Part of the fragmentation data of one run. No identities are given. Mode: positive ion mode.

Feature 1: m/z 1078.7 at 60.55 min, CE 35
775.9, 26; 904.0, 29; 935.5, 36; 969.7, 42; 972.7, 27; 981.2, 28; 998.9, 32; 1010.4, 30; 1016.7, 65; 1035.3, 55; 1042.5, 100; 1050.4, 41; 1060.1, 33; 1061.7, 26

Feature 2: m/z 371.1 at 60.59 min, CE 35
352.7, 2; 353.4, 3; 355.1, 100; 362.0, 2

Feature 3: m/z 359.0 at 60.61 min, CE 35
228.9, 5; 239.1, 4; 268.0, 5; 269.1, 16; 270.1, 24; 271.0, 18; 285.2, 4; 300.0, 5; 313.2, 6; 317.5, 8; 327.1, 11; 340.3, 11; 341.2, 100; 358.7, 7

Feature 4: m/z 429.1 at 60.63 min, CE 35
283.1, 2; 318.8, 4; 341.1, 100; 358.2, 4; 358.9, 7; 383.3, 3; 410.3, 4; 411.2, 6

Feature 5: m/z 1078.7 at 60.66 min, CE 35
835.3, 75; 893.3, 67; 1009.7, 95; 1020.3, 68; 1023.8, 37; 1033.3, 43; 1035.5, 67; 1036.3, 27; 1047.7, 69; 1051.3, 60; 1055.1, 29; 1057.1, 100; 1058.2, 29; 1060.2, 91

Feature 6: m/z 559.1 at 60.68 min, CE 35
499.3, 41; 500.1, 28; 513.1, 52; 514.5, 24; 515.3, 33; 516.8, 30; 518.1, 28; 523.1, 43; 532.4, 37; 535.5, 32; 540.4, 72; 541.3, 100; 549.6, 25; 559.1, 32

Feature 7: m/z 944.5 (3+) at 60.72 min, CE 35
585.1, 4; 669.5, 5; 781.4, 5; 909.2, 6; 917.4, 5; 923.6, 100; 1082.2, 4; 1082.9, 5; 1090.7, 6; 1091.5, 4; 1168.7, 6; 1281.8, 5; 1352.8, 5; 1452.1, 6

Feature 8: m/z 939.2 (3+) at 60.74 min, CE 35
669.4, 71; 765.5, 45; 893.6, 72; 1069.6, 51; 1074.4, 47; 1168.7, 78; 1236.8, 100; 1237.7, 81; 1281.9, 67; 1347.7, 49; 1352.9, 52; 1364.7, 41; 1451.9, 69; 1452.9, 49

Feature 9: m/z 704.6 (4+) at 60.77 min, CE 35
535.2, 27; 584.8, 41; 641.6, 47; 677.0, 44; 732.7, 71; 768.0, 100; 768.7, 25; 824.6, 86; 857.6, 42; 874.0, 61; 874.6, 31; 890.9, 68; 909.7, 25; 960.4, 32

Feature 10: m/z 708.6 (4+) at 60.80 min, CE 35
526.4, 29; 535.4, 34; 576.0, 39; 585.0, 39; 641.5, 58; 676.9, 39; 690.6, 32; 740.8, 54; 776.2, 100; 832.1, 36; 832.9, 89; 882.4, 75; 896.0, 55; 968.4, 37

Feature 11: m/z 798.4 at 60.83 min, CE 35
343.2, 4; 571.5, 7; 651.4, 3; 669.4, 100; 738.8, 4; 739.6, 4; 751.7, 4; 752.6, 3; 762.6, 4; 763.4, 4; 770.5, 26; 780.4, 18; 781.7, 10; 784.8, 3

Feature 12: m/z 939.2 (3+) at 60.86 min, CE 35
535.7, 34; 585.0, 40; 669.4, 61; 765.5, 35; 893.6, 45; 1069.7, 50; 1074.7, 74; 1091.6, 40; 1168.7, 62; 1236.7, 100; 1237.6, 51; 1281.8, 55; 1352.9, 56; 1451.8, 38

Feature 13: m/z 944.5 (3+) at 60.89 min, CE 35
535.6, 6; 669.5, 8; 677.2, 5; 909.4, 11; 917.0, 4; 923.6, 100; 1082.3, 10; 1090.9, 6; 1168.7, 8; 1245.0, 6; 1252.7, 5; 1343.6, 6; 1352.7, 6; 1452.0, 6

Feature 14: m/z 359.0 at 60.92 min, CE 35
268.0, 4; 269.0, 11; 270.0, 13; 271.1, 7; 288.1, 3; 313.2, 5; 315.1, 3; 327.0, 4; 331.2, 3; 339.3, 4; 341.1, 100; 342.1, 4; 342.9, 3; 349.5, 3

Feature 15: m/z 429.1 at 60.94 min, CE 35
319.0, 5; 341.1, 100; 357.5, 2; 358.7, 12; 410.3, 3; 411.1, 4

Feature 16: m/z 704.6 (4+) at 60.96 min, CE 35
526.5, 38; 535.7, 25; 585.2, 31; 618.9, 29; 641.3, 64; 676.8, 55; 686.7, 31; 687.5, 37; 688.6, 26; 732.5, 58; 768.1, 95; 768.8, 40; 824.8, 100; 874.2, 79

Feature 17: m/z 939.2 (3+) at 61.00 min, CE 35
669.1, 37; 669.7, 33; 765.5, 34; 897.7, 38; 920.7, 44; 1069.7, 55; 1135.7, 32; 1168.7, 74; 1237.1, 100; 1281.9, 51; 1335.4, 39; 1347.9, 32; 1352.9, 50; 1451.9, 81

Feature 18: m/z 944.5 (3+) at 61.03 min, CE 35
669.4, 8; 781.4, 6; 908.5, 7; 909.4, 6; 923.0, 7; 923.6, 100; 1082.4, 11; 1090.7, 13; 1168.6, 7; 1170.8, 7; 1245.4, 8; 1252.7, 8; 1352.8, 11; 1451.9, 8

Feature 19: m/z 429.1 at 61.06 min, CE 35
319.0, 5; 341.0, 100; 358.6, 11; 410.2, 2; 411.1, 4

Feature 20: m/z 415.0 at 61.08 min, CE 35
327.1, 100; 344.8, 13; 369.2, 2; 396.1, 4; 397.1, 10; 399.1, 6

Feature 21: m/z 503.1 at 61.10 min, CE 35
221.1, 5; 265.2, 3; 281.1, 100; 297.8, 3; 298.8, 5; 341.2, 13; 415.1, 21; 443.9, 2; 457.0, 4; 462.2, 3; 479.0, 2; 484.2, 5; 485.1, 14; 486.3, 3

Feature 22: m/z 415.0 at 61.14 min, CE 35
327.0, 100; 344.3, 5; 344.9, 10; 396.2, 8; 397.0, 9; 399.0, 4

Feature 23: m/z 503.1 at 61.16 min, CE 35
221.1, 7; 265.2, 3; 281.1, 100; 298.9, 7; 341.1, 12; 415.1, 22; 444.0, 2; 458.4, 3; 461.4, 5; 462.1, 2; 484.3, 5; 485.1, 16; 486.1, 2; 493.7, 2

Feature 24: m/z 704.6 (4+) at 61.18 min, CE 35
526.7, 49; 632.4, 27; 641.3, 50; 644.8, 26; 663.0, 21; 674.3, 22; 677.3, 25; 686.2, 100; 687.1, 30; 732.7, 47; 768.1, 66; 824.5, 33; 874.1, 81; 960.1, 30

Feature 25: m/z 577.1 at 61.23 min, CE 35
221.2, 52; 267.3, 16; 281.2, 41; 355.1, 39; 415.1, 36; 469.4, 11; 488.9, 13; 517.4, 10; 518.2, 15; 531.2, 20; 557.1, 30; 558.1, 23; 558.9, 100; 577.0, 11

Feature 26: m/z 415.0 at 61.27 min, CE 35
327.0, 100; 344.7, 11; 396.2, 6; 397.1, 9; 399.2, 4

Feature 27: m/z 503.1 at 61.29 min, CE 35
221.2, 11; 265.0, 3; 281.1, 100; 298.2, 6; 298.9, 4; 341.1, 18; 415.2, 25; 443.3, 2; 444.0, 2; 461.0, 4; 462.0, 3; 484.4, 8; 485.0, 12

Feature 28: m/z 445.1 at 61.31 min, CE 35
333.2, 3; 341.2, 29; 386.0, 3; 398.3, 4; 399.0, 4; 404.0, 4; 425.0, 2; 426.9, 23; 429.0, 100

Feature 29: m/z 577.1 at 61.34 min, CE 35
221.1, 77; 281.1, 37; 355.1, 35; 401.1, 22; 415.2, 34; 482.9, 20; 518.5, 20; 531.4, 22; 533.1, 20; 557.2, 31; 558.1, 28; 558.9, 100; 559.6, 35; 562.7, 29

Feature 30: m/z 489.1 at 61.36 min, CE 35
279.2, 3; 401.1, 100; 418.4, 6; 429.0, 4; 430.0, 4; 443.0, 3; 445.1, 2; 453.1, 2; 469.1, 6; 470.3, 9; 471.1, 18; 473.1, 2; 476.4, 2

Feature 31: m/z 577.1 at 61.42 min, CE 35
221.1, 84; 281.3, 57; 355.0, 80; 415.2, 43; 489.2, 47; 517.0, 22; 517.9, 41; 526.6, 19; 530.8, 16; 532.6, 19; 557.2, 37; 558.4, 41; 559.0, 100; 567.5, 58

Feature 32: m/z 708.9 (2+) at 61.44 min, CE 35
535.4, 39; 576.6, 26; 584.6, 33; 648.8, 39; 650.0, 46; 662.6, 31; 677.2, 45; 690.0, 100; 690.8, 80; 691.5, 27; 776.0, 93; 832.5, 43; 882.2, 72; 895.8, 35

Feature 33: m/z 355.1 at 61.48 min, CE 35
267.0, 100; 285.0, 16; 336.9, 3; 339.2, 6

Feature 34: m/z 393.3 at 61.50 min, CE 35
134.1, 4; 275.1, 6; 281.2, 10; 327.1, 7; 333.8, 6; 348.9, 5; 352.1, 23; 352.9, 6; 366.2, 7; 369.0, 6; 372.9, 6; 374.2, 16; 375.1, 100; 376.1, 6

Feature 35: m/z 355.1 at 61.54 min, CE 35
267.0, 100; 284.9, 14; 336.9, 3; 339.2, 5

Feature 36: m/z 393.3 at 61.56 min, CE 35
281.3, 7; 299.0, 7; 324.1, 5; 334.0, 8; 347.1, 15; 349.0, 8; 352.0, 19; 356.9, 10; 365.9, 11; 373.0, 9; 374.3, 14; 375.0, 100; 376.0, 20; 384.0, 9

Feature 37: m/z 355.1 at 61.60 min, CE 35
267.0, 100; 284.9, 17; 337.0, 4; 339.1, 4

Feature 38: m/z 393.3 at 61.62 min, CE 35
281.1, 5; 334.1, 8; 335.0, 5; 347.1, 5; 348.8, 4; 350.0, 4; 351.0, 5; 352.0, 15; 357.0, 5; 365.1, 4; 368.0, 3; 374.9, 100; 375.9, 15; 392.9, 14

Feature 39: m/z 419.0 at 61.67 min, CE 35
328.0, 6; 329.1, 17; 330.1, 20; 331.1, 7; 359.9, 7; 372.5, 4; 375.1, 8; 378.0, 9; 382.9, 9; 398.9, 8; 400.4, 14; 401.0, 100; 403.1, 19; 418.8, 12

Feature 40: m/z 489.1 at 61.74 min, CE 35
401.1, 100; 418.3, 3; 429.9, 7; 431.2, 3; 442.8, 2; 444.9, 3; 447.6, 4; 452.8, 3; 468.9, 5; 470.3, 6; 470.9, 24; 471.9, 3; 488.8, 3

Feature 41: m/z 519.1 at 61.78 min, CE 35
281.2, 71; 298.9, 4; 379.1, 5; 446.8, 4; 459.3, 6; 460.1, 14; 474.7, 5; 475.9, 6; 478.0, 7; 491.5, 5; 500.9, 100; 501.9, 4; 503.0, 37; 519.2, 5

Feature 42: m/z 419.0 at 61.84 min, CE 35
328.5, 5; 329.2, 11; 330.1, 37; 331.1, 8; 359.8, 9; 375.0, 4; 377.3, 4; 378.1, 4; 383.2, 5; 390.6, 7; 399.4, 6; 400.8, 100; 402.0, 7; 403.1, 31

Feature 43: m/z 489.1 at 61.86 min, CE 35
375.3, 4; 400.6, 11; 401.2, 100; 417.6, 3; 418.7, 3; 429.4, 2; 430.1, 4; 432.9, 2; 443.1, 3; 444.3, 2; 452.9, 4; 468.4, 2; 470.3, 3; 471.0, 27

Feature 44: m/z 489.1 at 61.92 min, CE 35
401.1, 100; 417.9, 3; 430.0, 5; 442.9, 3; 445.1, 2; 447.8, 3; 453.1, 2; 470.8, 30; 471.7, 4; 488.8, 3

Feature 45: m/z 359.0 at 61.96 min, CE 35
268.1, 5; 269.1, 11; 270.0, 24; 271.0, 8; 288.1, 2; 318.0, 3; 327.0, 9; 341.0, 100; 342.0, 2; 343.0, 3; 358.9, 10

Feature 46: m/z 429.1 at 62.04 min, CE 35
319.0, 6; 341.1, 100; 358.6, 12; 411.0, 5

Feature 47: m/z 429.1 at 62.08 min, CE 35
319.1, 7; 341.0, 100; 357.0, 2; 358.0, 5; 358.8, 8; 411.1, 6

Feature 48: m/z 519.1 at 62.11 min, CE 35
281.0, 68; 298.4, 13; 405.1, 5; 464.9, 7; 472.6, 13; 477.6, 7; 480.9, 7; 483.1, 17; 495.3, 7; 499.1, 7; 500.8, 100; 501.9, 11; 502.9, 40; 518.9, 20

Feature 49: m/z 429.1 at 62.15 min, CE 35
318.9, 5; 341.0, 100; 358.6, 10; 411.0, 5

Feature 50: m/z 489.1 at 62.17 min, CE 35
401.0, 100; 418.0, 2; 430.0, 3; 442.7, 2; 447.7, 2; 453.1, 4; 470.9, 26; 471.9, 5

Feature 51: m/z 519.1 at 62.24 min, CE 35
265.1, 6; 281.1, 89; 298.7, 6; 415.1, 8; 472.9, 23; 477.6, 17; 482.7, 24; 483.3, 8; 498.9, 17; 500.0, 13; 500.9, 100; 502.1, 14; 503.1, 45; 518.9, 16

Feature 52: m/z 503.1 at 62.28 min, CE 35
221.1, 9; 265.0, 3; 281.1, 100; 298.7, 8; 341.1, 10; 415.2, 27; 457.0, 3; 466.8, 2; 484.8, 15

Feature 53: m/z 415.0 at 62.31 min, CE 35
327.0, 100; 344.7, 12; 396.8, 13; 399.1, 4

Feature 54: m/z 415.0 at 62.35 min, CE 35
327.0, 100; 344.9, 9; 373.9, 2; 396.9, 11; 399.1, 4

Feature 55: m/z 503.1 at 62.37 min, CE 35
221.1, 8; 265.0, 3; 281.1, 100; 298.4, 7; 299.0, 2; 341.1, 10; 358.7, 2; 415.1, 37; 461.6, 2; 466.9, 4; 484.2, 3; 484.9, 14; 485.8, 4

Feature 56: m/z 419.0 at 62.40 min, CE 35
328.1, 7; 329.1, 16; 330.1, 38; 331.0, 12; 347.2, 4; 373.2, 4; 377.2, 4; 383.0, 8; 383.9, 6; 400.4, 26; 401.1, 100; 401.9, 14; 403.1, 21; 418.6, 17

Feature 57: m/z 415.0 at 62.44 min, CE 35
327.0, 100; 344.7, 10; 378.8, 4; 396.9, 9; 397.8, 2; 399.2, 4; 414.8, 2

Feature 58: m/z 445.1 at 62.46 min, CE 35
297.3, 3; 341.1, 19; 358.3, 2; 403.8, 2; 409.0, 5; 424.7, 2; 426.8, 13; 427.8, 4; 429.1, 100; 444.9, 3

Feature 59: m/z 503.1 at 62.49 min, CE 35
221.0, 8; 265.1, 6; 281.1, 100; 298.6, 10; 341.0, 11; 415.2, 22; 466.8, 5; 484.2, 3; 484.9, 12; 485.6, 4

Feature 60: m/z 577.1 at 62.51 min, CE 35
221.0, 36; 281.1, 50; 355.2, 100; 415.2, 36; 445.9, 10; 489.1, 28; 530.9, 8; 538.7, 16; 540.9, 18; 542.1, 12; 558.3, 19; 559.0, 35; 559.8, 13; 577.0, 15

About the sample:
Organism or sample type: Homo sapiens
Mass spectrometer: Thermo LTQ XL
Preparation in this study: Sweat pooled, frozen, lyophilized; SDS-PAGE in 2 gels (175 ug peptides or 2 ug protein), slices excised, in-gel digested, reversed-phase nanoLC-MS/MS (Easy-Spray PepMap) on LTQ XL.
Treatment: exercise on treadmill
Fraction: gel slice M
Material: sweat
Method: gel loaded with 2ug_Protein
Run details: chromatography: Reversed phase; Easy-Spray PepMap 50µm x 150µm, 100Å, 2µm
Project: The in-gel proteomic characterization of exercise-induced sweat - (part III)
